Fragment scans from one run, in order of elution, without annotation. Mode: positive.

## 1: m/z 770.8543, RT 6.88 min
90.977=42;
91.889=7;
158.965=41;
204.221=6;
219.159=6;
226.952=100;
254.121=7;
264.854=6;
291.742=6;
320.946=7;
335.772=6;
362.928=10;
378.886=7;
693.984=6

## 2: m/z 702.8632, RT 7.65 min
59.050=7;
73.874=4;
77.952=4;
90.977=66;
158.965=58;
226.952=100;
294.834=4;
329.982=4;
362.928=12;
638.078=6

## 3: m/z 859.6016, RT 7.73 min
108.964=8;
123.118=8;
133.068=8;
163.997=7;
191.217=7;
280.750=8;
371.089=7;
441.299=100;
442.301=48;
452.687=8;
467.336=10;
659.709=9;
695.037=9;
839.554=10

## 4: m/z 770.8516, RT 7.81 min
59.050=9;
90.977=58;
158.965=65;
183.848=7;
200.817=7;
208.808=7;
226.952=100;
229.002=14;
275.044=8;
319.811=8;
362.928=9;
449.899=7;
686.872=8;
726.089=8

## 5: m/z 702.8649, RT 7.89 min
62.935=3;
80.105=3;
90.977=49;
101.038=3;
138.010=4;
158.965=60;
209.782=4;
219.936=3;
226.952=100;
362.927=12;
484.015=4;
517.690=4;
678.283=4

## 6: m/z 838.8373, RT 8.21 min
59.050=4;
90.977=42;
158.965=48;
226.952=100;
244.735=3;
246.995=3;
261.309=4;
306.728=3;
362.928=15;
404.999=4;
408.242=4;
430.913=8;
554.536=4;
795.330=4

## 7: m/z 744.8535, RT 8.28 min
64.978=61;
90.977=9;
91.889=2;
158.964=6;
200.953=100;
201.957=1;
226.952=7;
336.928=23;
404.916=3;
472.904=1

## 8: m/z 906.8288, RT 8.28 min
90.977=41;
91.888=2;
158.964=46;
159.968=1;
226.952=100;
227.956=5;
294.939=3;
362.927=12;
413.821=1;
430.914=7;
586.947=1;
587.441=1;
588.396=1;
608.389=1

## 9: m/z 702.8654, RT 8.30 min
90.977=50;
158.964=52;
159.968=2;
226.952=100;
227.955=4;
294.940=4;
362.927=11;
430.915=1

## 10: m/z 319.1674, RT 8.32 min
64.978=16;
79.897=1;
84.076=1;
90.977=10;
123.104=1;
124.088=1;
184.890=14;
210.908=2;
222.925=1;
235.269=1;
252.877=2;
263.311=1;
315.327=1;
319.167=100

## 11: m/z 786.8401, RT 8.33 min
64.978=43;
90.977=12;
106.966=5;
158.965=9;
174.954=100;
200.953=52;
226.952=14;
242.941=18;
310.929=33;
336.928=4;
378.917=20;
446.905=4;
549.516=4;
592.595=5

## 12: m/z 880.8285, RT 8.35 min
64.978=47;
90.977=10;
158.964=7;
178.887=5;
200.953=100;
226.952=12;
260.078=5;
271.789=5;
315.380=5;
336.928=14;
352.082=5;
404.916=6;
458.702=5;
697.004=5

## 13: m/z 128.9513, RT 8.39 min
68.994=1;
72.937=1;
77.001=3;
77.999=48;
84.045=1;
86.007=6;
87.004=100;
89.009=1;
96.010=3;
98.014=2;
110.020=1;
111.969=5;
112.967=8;
113.964=71

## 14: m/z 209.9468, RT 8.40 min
64.016=56;
64.978=100;
84.960=9;
90.977=17;
91.888=3;
117.960=14;
119.958=6;
126.973=3;
128.020=3;
146.031=8;
151.039=7;
168.920=2;
192.102=4;
201.088=2

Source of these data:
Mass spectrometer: Q Exactive
Run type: blank
Method: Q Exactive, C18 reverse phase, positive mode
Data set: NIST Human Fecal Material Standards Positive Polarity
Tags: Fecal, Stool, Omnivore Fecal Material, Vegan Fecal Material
